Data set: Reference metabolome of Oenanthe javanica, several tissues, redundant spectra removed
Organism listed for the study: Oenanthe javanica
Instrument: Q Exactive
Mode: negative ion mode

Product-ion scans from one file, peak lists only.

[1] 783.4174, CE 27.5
STRONG (20-100%):
223.1336, 281.1761
WEAK (0-20%):
61.9869, 253.0927, 59.0125, 459.2231, 205.1225, 195.1377, 263.1651, 169.0860, 197.1173, 195.1018, 224.1368, 71.0125, 309.2069, 235.0816, 167.1065, 191.0556

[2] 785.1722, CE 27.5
STRONG (20-100%):
121.0285, 209.0450
WEAK (0-20%):
61.9870, 401.0875, 313.0714, 210.0486, 122.0319, 165.0182, 225.0548, 191.0341, 59.0125

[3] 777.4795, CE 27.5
STRONG (20-100%):
249.1857, 309.2072, 197.1177, 291.1967
WEAK (0-20%):
253.0927, 250.1893, 59.0125, 111.0804, 71.0126, 211.1336, 209.1546, 310.2104, 101.0232, 171.1017, 251.1650, 169.1225, 235.0821, 89.0234

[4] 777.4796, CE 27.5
STRONG (20-100%):
293.2122, 265.1808, 253.0926
WEAK (0-20%):
167.1069, 294.2155, 195.1384, 266.1842, 275.2016, 223.1334, 59.0125, 247.1701, 101.0232, 71.0125, 89.0231, 195.1019, 161.0446

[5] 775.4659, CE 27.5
STRONG (20-100%):
96.9589
WEAK (0-20%):
96.9681, 78.9578, 79.9561

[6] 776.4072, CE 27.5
STRONG (20-100%):
61.9870

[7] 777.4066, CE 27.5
STRONG (20-100%):
777.4062
WEAK (0-20%):
71.0125, 59.0125, 99.0076, 85.0282, 75.0075, 113.0233, 101.0232, 89.0232, 553.3533, 437.3059, 597.3431, 95.0126, 439.3213, 83.0125, 61.9870, 507.3489, 73.0282

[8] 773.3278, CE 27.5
STRONG (20-100%):
96.9591, 61.9870, 96.9686, 78.9578
WEAK (0-20%):
79.9561

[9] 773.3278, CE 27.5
STRONG (20-100%):
96.9589, 96.9681
WEAK (0-20%):
61.9870, 78.9578, 79.9561

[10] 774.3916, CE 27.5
STRONG (20-100%):
61.9870

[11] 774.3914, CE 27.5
STRONG (20-100%):
61.9870

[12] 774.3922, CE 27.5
STRONG (20-100%):
61.9870

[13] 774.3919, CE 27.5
STRONG (20-100%):
61.9870

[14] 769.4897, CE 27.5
STRONG (20-100%):
59.0125
WEAK (0-20%):
61.9870, 209.1180

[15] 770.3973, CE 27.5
STRONG (20-100%):
61.9870

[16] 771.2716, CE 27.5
STRONG (20-100%):
191.0554, 135.0442, 579.2080, 771.2729
WEAK (0-20%):
179.0341, 93.0333, 85.0282, 580.2101, 151.0391, 308.0897, 133.0284, 352.0787, 87.0075, 351.0718, 109.0285, 192.0584, 124.0155, 134.0364

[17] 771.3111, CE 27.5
STRONG (20-100%):
116.9275
WEAK (0-20%):
99.9246, 117.0182, 117.9276, 73.0282

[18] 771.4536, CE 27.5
STRONG (20-100%):
211.1334, 249.1858
WEAK (0-20%):
59.0125, 447.2234, 253.0926, 183.1385, 212.1367, 71.0126, 250.1888, 277.2174, 61.9870, 101.0232

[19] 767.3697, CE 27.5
STRONG (20-100%):
88.9868
WEAK (0-20%):
60.9917, 89.0232, 88.0028, 249.1861

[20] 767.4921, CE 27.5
STRONG (20-100%):
88.9868
WEAK (0-20%):
60.9918, 89.0231, 88.0027, 87.0075, 677.4982

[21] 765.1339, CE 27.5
STRONG (20-100%):
644.1387, 482.0847, 561.0344, 481.0779, 451.0662, 96.9589, 724.0963, 467.0620
WEAK (0-20%):
645.1451, 435.0358, 562.0428, 450.0596, 685.1746, 505.1149, 483.0925, 436.0424, 407.0395, 79.9560

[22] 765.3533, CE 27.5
STRONG (20-100%):
88.9868
WEAK (0-20%):
60.9917, 89.0231, 88.0027, 249.1858, 171.1017, 225.1126

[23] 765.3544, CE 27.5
STRONG (20-100%):
88.9868, 89.0231
WEAK (0-20%):
60.9918, 88.0027, 87.0075

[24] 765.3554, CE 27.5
STRONG (20-100%):
61.9870, 307.1914, 289.1809
WEAK (0-20%):
397.1352, 59.0126, 71.0125, 415.1458, 209.1178, 101.0231, 191.0549, 89.0231, 245.1909, 96.9588, 69.0333, 113.0232, 85.0282, 705.3316, 308.1957

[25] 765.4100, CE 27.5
STRONG (20-100%):
765.4093, 80.9639, 225.0069
WEAK (0-20%):
94.9796, 164.9853, 79.9560, 71.0125, 78.9846, 152.9852, 148.9903, 134.9749, 122.9747, 106.9797, 125.0233, 101.0234, 206.9960, 87.0075, 537.2745

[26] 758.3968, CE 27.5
STRONG (20-100%):
61.9870

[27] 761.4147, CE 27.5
STRONG (20-100%):
761.4143, 80.9639
WEAK (0-20%):
225.0070, 94.9795, 79.9561, 164.9854, 71.0125, 148.9905, 78.9847, 152.9853, 134.9749, 106.9796, 125.0231, 85.0282, 122.9745, 101.0231, 87.0074, 206.9957

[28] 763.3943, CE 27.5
STRONG (20-100%):
763.3939, 80.9639
WEAK (0-20%):
225.0070, 94.9797, 164.9854, 79.9560, 148.9904, 71.0125, 152.9854, 78.9846, 122.9745, 134.9745, 206.9966, 125.0234, 101.0230, 106.9796, 85.0282, 87.0074

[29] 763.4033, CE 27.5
STRONG (20-100%):
61.9870, 209.1170, 277.2158, 78.9576, 635.2502, 249.1861
WEAK (0-20%):
59.0124, 278.2198, 636.2617, 227.1266, 150.1518, 211.9568

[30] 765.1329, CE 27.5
STRONG (20-100%):
644.1385, 482.0841, 561.0356, 299.0563, 96.9589, 284.0321, 481.0774, 451.0674, 724.0956
WEAK (0-20%):
685.1749, 191.0550, 523.1223, 562.0430, 645.1407, 435.0350, 505.1130, 483.0894, 765.1248

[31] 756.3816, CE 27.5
STRONG (20-100%):
61.9870
WEAK (0-20%):
277.2171

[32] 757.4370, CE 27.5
STRONG (20-100%):
197.1177, 61.9870, 249.1857
WEAK (0-20%):
59.0125, 433.2076, 277.2171, 198.1209, 169.1224, 253.0923, 78.9577, 278.2207, 250.1900, 71.0125, 152.9951, 182.0897, 181.0866, 757.4340

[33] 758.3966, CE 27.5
STRONG (20-100%):
61.9870

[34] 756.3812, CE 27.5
STRONG (20-100%):
61.9870

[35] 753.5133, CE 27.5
STRONG (20-100%):
75.0074
WEAK (0-20%):
693.4915, 61.9870, 677.4969, 83.0489, 694.4966, 72.9918, 191.0551, 225.1597, 675.4819

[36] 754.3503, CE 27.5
STRONG (20-100%):
61.9870

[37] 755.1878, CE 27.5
STRONG (20-100%):
315.0509, 300.0274
WEAK (0-20%):
96.9588, 167.0344, 359.1344, 151.0027, 211.0603, 59.0125, 316.0555, 166.0263, 181.0496, 241.0720, 195.0289, 196.0367, 73.0281, 301.0307, 152.0099, 181.0131

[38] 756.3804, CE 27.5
STRONG (20-100%):
61.9870
WEAK (0-20%):
277.2170

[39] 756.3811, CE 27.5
STRONG (20-100%):
61.9870
WEAK (0-20%):
209.1177, 277.2172, 71.0126, 171.1016, 249.1864

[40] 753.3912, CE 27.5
STRONG (20-100%):
649.3798, 59.0125, 71.0125, 667.3911, 101.0232, 113.0233, 85.0282, 709.3986, 89.0230
WEAK (0-20%):
311.0559, 650.3839, 61.9870, 415.1045, 668.3976, 487.3270, 73.0282, 191.0558, 505.3388

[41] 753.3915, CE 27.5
STRONG (20-100%):
649.3801, 59.0125, 667.3906, 71.0125, 101.0232, 85.0282, 89.0232, 113.0233, 709.4017
WEAK (0-20%):
61.9870, 650.3835, 73.0281, 668.3932, 415.1039, 311.0557, 191.0556, 505.3383, 487.3266

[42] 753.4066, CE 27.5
STRONG (20-100%):
277.2171, 197.0812
WEAK (0-20%):
153.0911, 693.3845, 99.0075, 59.0125, 278.2207, 135.0804, 179.0704, 61.9869, 235.0816, 253.0921, 433.1710, 123.0439, 694.3861, 415.1604, 71.0124, 215.0922

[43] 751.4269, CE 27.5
STRONG (20-100%):
277.2171, 195.1021, 177.0914
WEAK (0-20%):
59.0125, 253.0925, 278.2207, 235.0822, 69.0332, 71.0125, 101.0235, 196.1052, 151.1119, 80.9639

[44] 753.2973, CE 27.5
STRONG (20-100%):
191.0554, 367.1031, 93.0333
WEAK (0-20%):
173.0446, 134.0363, 87.0075, 193.0500, 85.0283, 368.1076, 111.0441, 67.0177, 192.0584

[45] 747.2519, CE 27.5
STRONG (20-100%):
59.0125, 614.2017, 747.2521
WEAK (0-20%):
615.2041, 526.1517, 512.1331, 646.1919, 473.1829, 687.2292, 601.1935, 513.1346, 527.1547, 455.1716, 496.1419, 647.1942, 61.9871, 613.1946

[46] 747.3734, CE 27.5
STRONG (20-100%):
293.2119, 181.0862, 191.0557, 747.3737, 61.9871, 253.0924, 59.0125
WEAK (0-20%):
78.9579, 171.1023, 71.0126, 69.0331, 199.0968, 473.0778, 575.8987, 209.1175, 272.0178, 275.2051, 82.1173

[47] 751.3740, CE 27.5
STRONG (20-100%):
75.0075
WEAK (0-20%):
397.1345, 277.2180, 415.1456, 72.9916, 59.0125

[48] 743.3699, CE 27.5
STRONG (20-100%):
88.9868, 89.0231
WEAK (0-20%):
60.9918, 88.0028, 279.2328, 61.9870, 87.0076

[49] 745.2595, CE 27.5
STRONG (20-100%):
96.9589, 745.2587, 659.2592, 256.9971, 315.0509
WEAK (0-20%):
701.2688, 59.0126, 300.0278, 79.9561, 85.0283, 103.0024, 238.9860, 177.0398, 299.0081, 660.2636, 71.0125, 176.9846, 702.2767

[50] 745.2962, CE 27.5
STRONG (20-100%):
96.9589, 96.9682
WEAK (0-20%):
78.9578, 61.9870, 79.9561

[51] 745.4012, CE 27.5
STRONG (20-100%):
209.1177, 327.2176, 181.0862, 253.0926, 299.1864
WEAK (0-20%):
59.0125, 83.0489, 227.1284, 211.1334, 235.0822, 171.1019, 309.2070, 210.1211, 101.0232, 229.1442, 71.0126, 199.0969, 85.0282

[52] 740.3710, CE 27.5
STRONG (20-100%):
61.9870

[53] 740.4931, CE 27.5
STRONG (20-100%):
61.9870

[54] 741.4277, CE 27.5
STRONG (20-100%):
61.9870, 397.1349, 283.2643, 59.0125, 277.2176, 415.1460
WEAK (0-20%):
71.0125, 89.0232, 101.0232, 295.2279, 78.9578, 505.2571, 152.9950, 113.0233, 87.0077, 235.0822, 398.1375, 119.0340

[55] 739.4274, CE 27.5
STRONG (20-100%):
211.1334, 249.1858, 61.9870, 59.0125
WEAK (0-20%):
253.0916, 183.1386, 279.2313, 739.4229, 447.2217, 250.1883, 212.1368, 71.0125, 78.9577, 197.1179, 277.2167, 89.0232, 101.0228, 293.2118

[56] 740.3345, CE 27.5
STRONG (20-100%):
61.9870

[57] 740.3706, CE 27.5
STRONG (20-100%):
61.9870
WEAK (0-20%):
59.0125

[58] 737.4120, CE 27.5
STRONG (20-100%):
277.2171, 163.0755, 181.0861, 59.0125
WEAK (0-20%):
253.0927, 278.2210, 69.0331, 235.0818, 111.0440, 137.0961, 71.0125, 101.0233, 78.9579, 164.0790, 61.9870

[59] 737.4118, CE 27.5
STRONG (20-100%):
209.1177, 249.1856, 59.0125
WEAK (0-20%):
445.2077, 191.1070, 253.0928, 181.1227, 69.0334, 210.1208, 250.1890, 165.1277, 96.9589, 71.0126, 737.4062, 78.9577, 277.2173, 427.1960, 101.0233

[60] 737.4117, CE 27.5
STRONG (20-100%):
737.4116, 197.1175, 277.2173
WEAK (0-20%):
59.0125, 279.2328, 241.1071, 71.0126, 179.1065, 253.0920, 69.9561, 101.0232, 198.1206, 78.9577, 161.0961, 477.1961, 89.0231, 205.0869, 278.2196

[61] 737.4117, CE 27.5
STRONG (20-100%):
737.4117, 277.2171, 197.1176
WEAK (0-20%):
59.0125, 179.1071, 249.1858, 71.0125, 209.1169, 278.2206, 253.0926, 101.0232, 69.0332, 161.0961, 89.0231, 113.0233, 78.9577, 85.0283, 151.1120

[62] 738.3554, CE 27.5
STRONG (20-100%):
61.9870

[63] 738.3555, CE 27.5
STRONG (20-100%):
61.9870

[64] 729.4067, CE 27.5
STRONG (20-100%):
277.2172, 71.0125, 143.0704
WEAK (0-20%):
125.0598, 729.4050, 278.2202, 59.0125, 253.0925, 153.0549, 179.0707, 97.0646, 101.0234, 197.0811, 135.0803, 173.0809, 235.0817, 99.0075, 109.0649

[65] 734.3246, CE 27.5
STRONG (20-100%):
61.9870

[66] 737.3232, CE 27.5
STRONG (20-100%):
88.9868
WEAK (0-20%):
60.9918, 89.0232, 275.0925, 134.0364, 293.1031, 88.0028, 178.0263, 135.0444, 133.0285, 87.0076, 231.1024

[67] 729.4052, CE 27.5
STRONG (20-100%):
75.0074, 71.0125, 171.1019
WEAK (0-20%):
249.1857, 207.1022, 397.1344, 201.1125, 729.4061, 199.0968, 225.1125, 59.0125, 253.0924, 101.0234, 89.0231, 255.2328

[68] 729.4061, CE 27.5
STRONG (20-100%):
277.2171, 71.0126, 143.0704
WEAK (0-20%):
125.0599, 729.4081, 59.0124, 153.0547, 179.0704, 253.0923, 278.2206, 97.0648, 197.0804, 61.9869, 95.0490, 153.0912, 135.0808, 235.0821, 109.0648

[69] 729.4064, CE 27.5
STRONG (20-100%):
71.0125, 171.1017, 249.1855
WEAK (0-20%):
201.1126, 207.1015, 199.0967, 729.4051, 225.1136, 61.9870, 253.0928, 59.0126, 250.1877, 172.1051, 121.0283, 89.0235, 109.0648, 127.1121, 461.1998

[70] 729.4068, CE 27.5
STRONG (20-100%):
171.1018, 71.0125, 249.1857, 207.1020, 201.1125, 199.0968
WEAK (0-20%):
225.1127, 59.0125, 253.0926, 729.4057, 109.0647, 61.9871, 461.2024, 163.1115, 101.0231, 250.1894, 127.1118, 693.3843

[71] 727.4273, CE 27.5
STRONG (20-100%):
277.2171, 171.1019, 59.0125
WEAK (0-20%):
278.2207, 253.0927, 197.1180, 172.1053, 235.0825, 101.0232, 71.0125, 251.2014

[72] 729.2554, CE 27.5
STRONG (20-100%):
134.0363, 193.0498, 175.0392, 178.0262, 729.2560, 160.0155, 149.0598
WEAK (0-20%):
61.9870, 135.0448, 357.1344, 179.0341, 503.1681, 133.0287, 342.1098, 137.0237, 132.0204, 553.2075, 161.0234

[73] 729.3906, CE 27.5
STRONG (20-100%):
75.0074
WEAK (0-20%):
397.1349, 71.0125, 255.2325, 72.9918

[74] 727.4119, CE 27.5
STRONG (20-100%):
397.1348, 269.2485, 59.0125, 71.0125, 415.1459, 89.0233, 277.2178, 101.0231
WEAK (0-20%):
171.1019, 113.0232, 125.0237, 85.0282, 398.1381, 270.2523, 235.0816, 87.0075, 119.0339, 61.9871
